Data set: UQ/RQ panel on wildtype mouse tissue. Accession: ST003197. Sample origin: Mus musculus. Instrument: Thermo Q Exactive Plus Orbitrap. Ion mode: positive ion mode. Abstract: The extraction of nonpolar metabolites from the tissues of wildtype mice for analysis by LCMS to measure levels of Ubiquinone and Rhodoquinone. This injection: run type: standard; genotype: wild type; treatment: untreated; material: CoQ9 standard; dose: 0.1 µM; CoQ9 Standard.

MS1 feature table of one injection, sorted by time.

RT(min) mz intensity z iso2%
5.28 862.8 1.2e4 - -
5.28 656.5 1.2e4 - -
5.28 794.6 1.1e4 - -
5.28 757.6 1.0e4 - -
5.28 714.7 9.8e3 - -
5.28 637.6 8.6e3 - -
5.28 739.7 8.3e3 - -
5.28 713.6 8.3e3 - -
5.29 644.6 2.1e4 1 -
5.29 732.5 1.6e4 - -
5.29 796.5 1.4e4 - -
5.29 668.6 1.3e4 - -
5.29 649.6 1.2e4 - -
5.29 696.6 1.1e4 - -
5.29 880.8 9.5e3 - -
5.30 604.5 3.6e4 - -
5.30 699.4 1.5e4 - -
5.30 667.4 1.2e4 - -
5.30 803.6 1.1e4 - -
5.30 662.7 1.0e4 - -
5.30 643.5 9.1e3 - -
5.30 806.7 8.9e3 - -
5.30 827.7 8.6e3 - -
5.31 617.6 2.9e4 1 21
5.31 611.6 2.1e4 - -
5.31 944.7 1.7e4 - -
5.31 834.7 1.2e4 - -
5.31 957.7 1.2e4 - -
5.31 938.3 1.2e4 1 -
5.31 782.7 1.2e4 - -
5.31 661.5 1.2e4 - -
5.31 655.6 1.2e4 - -
5.31 705.5 1.1e4 - -
5.31 873.7 9.0e3 - -
5.31 624.6 8.6e3 - -
5.33 857.7 1.8e4 - -
5.33 784.6 1.0e4 - -
5.33 821.6 1.0e4 - -
5.33 678.7 9.2e3 - -
5.33 812.6 9.0e3 - -
5.33 757.5 9.0e3 - -
5.34 688.5 1.9e4 - -
5.34 668.6 1.6e4 - -
5.34 696.6 1.3e4 - -
5.34 652.6 1.0e4 - -
5.35 766.5 2.6e4 - -
5.35 646.8 1.9e4 - -
5.35 655.5 1.8e4 - -
5.35 730.6 1.6e4 - -
5.35 704.5 1.1e4 - -
5.35 650.6 1.1e4 - -
5.35 959.7 1.1e4 - -
5.35 700.5 1.1e4 - -
5.35 876.8 8.6e3 - -
5.36 753.5 1.1e4 - -
5.36 643.6 1.1e4 - -
5.36 769.6 9.2e3 - -
5.37 888.8 2.0e4 - -
5.37 680.7 1.6e4 - -
5.37 684.4 1.3e4 - -
5.37 651.1 9.1e3 - -
5.37 669.6 8.6e3 - -
5.38 613.6 3.2e4 - -
5.38 776.6 1.3e4 - -
5.38 684.5 1.2e4 - -
5.38 640.6 1.1e4 - -
5.38 834.6 9.8e3 - -
5.38 847.6 9.6e3 - -
5.38 662.7 8.2e3 - -
5.39 618.6 1.9e4 1 -
5.39 659.5 1.8e4 - -
5.39 689.5 1.1e4 - -
5.39 605.6 9.1e3 - -
5.40 714.7 1.4e4 - -
5.40 755.6 8.9e3 - -
5.42 773.6 1.3e4 - -
5.42 832.6 1.0e4 - -
5.43 666.7 3.5e4 1 -
5.43 680.7 2.0e4 - -
5.44 900.8 1.1e4 - -
5.45 669.4 3.0e4 - -
5.45 604.6 2.3e4 - -
5.45 657.5 2.2e4 1 -
5.45 855.7 1.0e4 - -
5.45 802.6 9.3e3 - -
5.45 724.5 8.9e3 - -
5.46 628.5 2.4e4 - -
5.46 692.7 1.2e4 - -
5.46 656.5 1.1e4 - -
5.46 662.7 9.2e3 - -
5.47 834.7 8.5e3 - -
5.48 688.5 1.8e4 - -
5.49 743.5 9.7e3 - -
5.50 849.6 1.1e4 - -
5.50 853.7 1.0e4 - -
5.50 973.8 1.0e4 - -
5.51 771.6 1.0e4 - -
5.52 765.5 9.3e3 - -
5.53 716.6 1.9e4 1 -
5.53 879.7 1.3e4 - -
